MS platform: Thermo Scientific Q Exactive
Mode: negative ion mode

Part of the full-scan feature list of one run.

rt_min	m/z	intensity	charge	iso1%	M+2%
13.43	98.025	3.6e5	-	-	-
13.43	111.020	3.5e5	-	-	-
13.53	121.030	2.6e6	-	-	-
13.59	121.031	6.6e5	-	-	-
13.85	130.087	9.4e5	1	6	-
13.85	116.072	8.2e5	1	6	-
14.50	116.072	5.8e5	1	4	-
14.92	121.031	1.7e6	-	-	-
15.23	121.030	2.0e6	-	-	-
15.40	119.035	1.2e7	1	5	47
15.40	89.024	2.5e6	1	4	-
15.40	75.008	2.4e6	1	2	-
15.40	103.040	6.8e5	-	-	-
15.40	98.025	5.8e5	-	-	-
15.40	87.009	5.0e5	-	-	-
15.41	130.087	1.4e6	-	-	-
15.41	116.072	1.0e6	-	-	-
15.44	121.030	2.5e6	-	-	-
15.47	201.025	5.3e5	1	6	14
15.49	134.047	4.4e6	1	5	-
15.49	125.900	5.6e5	-	-	-
15.49	130.061	4.5e5	-	-	-
15.55	147.030	8.3e5	1	6	-
15.56	116.929	9.4e5	-	-	-
15.56	133.014	5.4e5	1	5	-
15.56	111.020	5.1e5	-	-	-
15.56	96.960	4.6e5	-	-	-
15.57	191.020	6.7e6	1	7	-
15.57	88.988	4.9e5	-	-	-
15.57	216.928	3.4e5	-	-	-
15.58	196.895	5.5e5	-	-	-
15.58	111.009	5.2e5	1	6	-
15.59	96.970	1.7e7	1	0	1
15.59	194.946	9.5e5	-	-	-
15.59	176.936	4.3e5	-	-	-
15.60	78.959	4.3e6	-	-	-
15.63	174.947	5.4e5	-	-	-
15.70	121.031	6.4e6	-	-	-
15.76	121.031	8.6e6	1	2	1
15.76	120.035	1.5e6	1	5	10
15.87	121.030	7.1e6	-	-	-
15.91	111.020	4.0e5	-	-	-
15.91	120.038	3.9e5	-	-	-
15.92	121.031	6.0e6	-	-	-
16.17	121.031	5.4e6	-	-	-
16.17	111.020	3.9e5	-	-	-
16.19	121.030	2.7e6	-	-	-
16.34	121.030	4.8e6	-	-	-
16.41	121.031	7.3e6	-	-	-
16.41	111.020	4.6e5	-	-	-
16.41	120.038	4.4e5	1	16	-
16.51	121.030	4.2e6	-	-	-
16.52	134.047	2.8e6	1	5	-
16.52	389.291	4.4e5	1	24	3
16.64	119.035	1.1e7	1	4	95
16.64	120.035	1.8e6	1	5	9
16.64	111.020	4.6e5	-	-	-
16.65	134.047	2.9e6	1	5	-
16.67	121.030	4.5e6	-	-	-
16.82	121.031	4.1e6	-	-	-
16.86	121.031	6.7e6	-	-	-
16.94	121.031	4.8e6	-	-	-
16.98	121.031	4.3e6	-	-	-
17.05	121.030	5.0e6	-	-	-
17.17	121.031	4.0e6	-	-	-
17.20	121.030	1.8e6	-	-	-
17.28	121.030	6.6e6	-	-	-
17.28	111.020	4.1e5	-	-	-
17.40	121.031	4.2e6	-	-	-
17.46	121.031	8.2e6	1	2	-
17.46	119.035	8.2e6	-	-	-
17.46	120.035	1.5e6	1	4	9
17.53	194.906	1.4e6	-	-	-
17.62	121.031	4.4e6	-	-	-
17.72	235.954	6.5e5	-	-	-
17.74	121.031	4.3e6	-	-	-
17.80	121.031	4.1e6	-	-	-
17.85	155.002	9.1e6	1	0	1
17.94	172.958	9.2e5	-	-	-
18.01	156.001	5.0e5	-	-	-
18.04	94.981	5.7e6	-	-	-
18.54	86.000	3.8e5	-	-	-
